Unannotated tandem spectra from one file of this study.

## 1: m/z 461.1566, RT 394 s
88.9126   6.5
220.0872   14.1
333.0361   84.1
389.0994   100.0
461.1572   14.0

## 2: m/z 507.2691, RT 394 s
57.0702   73.7
69.0701   17.4
71.0854   59.0
83.0854   22.1
85.1012   24.4
95.0856   31.5
109.1012   17.4
176.9925   64.3
195.0025   100.0
313.2731   60.4

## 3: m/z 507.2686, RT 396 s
71.0855   6.1
85.1008   6.3
95.0857   6.5
176.9923   55.8
195.0028   100.0
215.2684   19.7
313.2736   93.8
415.2214   14.5
457.4444   5.5
507.2664   7.1

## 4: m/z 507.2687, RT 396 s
57.0701   100.0
71.0855   20.7
81.0699   17.9
220.0796   20.2
293.9665   16.3

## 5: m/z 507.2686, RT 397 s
57.0704   5.7
71.0854   7.1
81.0696   4.9
83.0859   6.2
176.9925   49.2
195.0030   100.0
215.2670   23.4
269.0395   8.6
304.2468   4.7
313.2736   83.6

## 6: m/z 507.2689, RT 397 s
57.0702   74.1
69.0700   29.1
71.0855   75.4
81.0699   26.9
85.1013   30.2
95.0855   42.3
176.1472   22.8
176.9925   46.7
195.0038   100.0
313.2727   30.2

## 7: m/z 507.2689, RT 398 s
57.0699   100.0
71.0856   20.9
95.1272   20.2
132.9903   22.2
292.1704   20.0
429.7877   21.2

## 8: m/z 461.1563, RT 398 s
57.0127   6.0
157.8302   7.8
220.0906   8.3
333.0373   100.0
361.6935   6.8
389.0991   86.7
461.1601   10.0

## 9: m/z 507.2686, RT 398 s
57.0701   87.9
71.0855   59.8
85.1014   24.1
95.0850   34.1
160.0693   16.8
176.9923   38.0
183.1529   20.1
195.0024   100.0
220.0835   21.7
313.2723   23.6

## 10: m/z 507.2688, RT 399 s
81.0695   5.7
100.0954   4.4
176.9927   50.5
195.0026   90.1
215.2571   38.0
269.0383   5.7
304.2443   6.0
313.2731   100.0
415.2233   6.4

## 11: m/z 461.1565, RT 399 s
133.0963   7.9
220.0833   11.4
261.3232   9.4
302.3623   7.3
333.0353   100.0
443.4205   7.8

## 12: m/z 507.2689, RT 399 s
57.0702   100.0
71.0857   17.4
74.0582   21.4
89.8678   21.1
116.0194   21.1
220.0847   40.2
246.8317   23.1
406.1140   20.2

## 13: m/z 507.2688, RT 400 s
57.0702   56.5
69.0700   26.5
71.0856   99.6
85.1012   36.8
95.0857   53.8
176.9919   96.5
195.0027   100.0
220.0729   34.7
313.2733   57.5
343.3532   29.0

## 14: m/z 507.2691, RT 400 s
57.0700   7.3
176.9922   51.1
195.0032   100.0
215.2636   42.4
304.2692   7.3
313.2731   90.6
338.8166   6.5
415.2106   7.1

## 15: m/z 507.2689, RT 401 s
57.0702   100.0
60.0200   59.2
93.9305   65.6
122.8336   58.3
170.8316   64.2
218.9941   55.9
220.0823   85.6
241.8117   66.0
287.2148   63.8

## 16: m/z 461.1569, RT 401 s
97.0289   6.8
104.0900   7.0
333.0367   100.0
389.1003   86.4
461.1566   13.5

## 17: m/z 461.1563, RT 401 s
220.0854   10.9
331.2144   8.7
333.0375   100.0
343.1649   7.7
389.0973   13.4

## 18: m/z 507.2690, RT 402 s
57.0704   10.1
95.0859   7.8
176.9922   51.5
192.1598   8.0
195.0030   100.0
215.2437   15.0
215.2712   31.9
280.1375   8.0
304.2586   9.8
313.2734   87.9

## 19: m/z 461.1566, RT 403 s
62.8839   100.0
63.1646   75.1
65.1142   82.0
69.5786   76.6
124.7042   91.7
151.9021   74.5
177.4890   79.7

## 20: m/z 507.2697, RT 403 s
57.0702   100.0
85.1015   30.1
95.0853   24.5
99.9272   26.3
167.1434   27.9
176.9931   28.9
195.0031   32.1
220.0932   32.2
242.2296   28.8
313.2755   45.8

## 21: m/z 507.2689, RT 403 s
57.0704   17.0
58.9510   9.3
166.1842   11.5
176.9928   59.3
195.0033   100.0
215.2508   47.6
313.2737   93.3
496.9358   10.8

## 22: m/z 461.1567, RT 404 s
56.0058   8.0
79.9097   7.9
220.0839   11.1
333.0370   100.0

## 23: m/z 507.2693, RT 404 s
55.5139   12.3
57.0701   18.7
61.4848   13.7
74.1637   11.8
78.2932   12.0
141.6468   12.3
215.5714   100.0
272.1590   14.8
304.2564   20.8

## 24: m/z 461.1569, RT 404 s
81.9938   57.6
82.0513   48.2
129.8835   59.8
220.0920   100.0

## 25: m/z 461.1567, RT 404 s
96.9586   8.2
220.0866   9.3
333.0367   100.0
354.6998   7.6
389.0991   97.9
428.7204   7.3
461.1542   15.0

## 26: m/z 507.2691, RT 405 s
57.0702   87.3
59.9885   45.2
71.0857   53.3
176.9927   65.6
195.0034   100.0

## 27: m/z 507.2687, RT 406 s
151.0670   72.1
212.7585   75.0
213.8487   78.0
304.2594   100.0
339.2344   77.4
471.5093   80.3

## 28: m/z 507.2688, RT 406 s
109.1010   11.8
176.9921   46.7
195.0026   91.6
208.0667   11.4
271.8051   12.6
304.2591   15.8
313.2740   100.0

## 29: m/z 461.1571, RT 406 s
123.1362   8.2
162.1311   8.2
179.1899   8.4
220.0931   14.6
333.0378   99.7
389.1003   100.0
461.1552   14.7
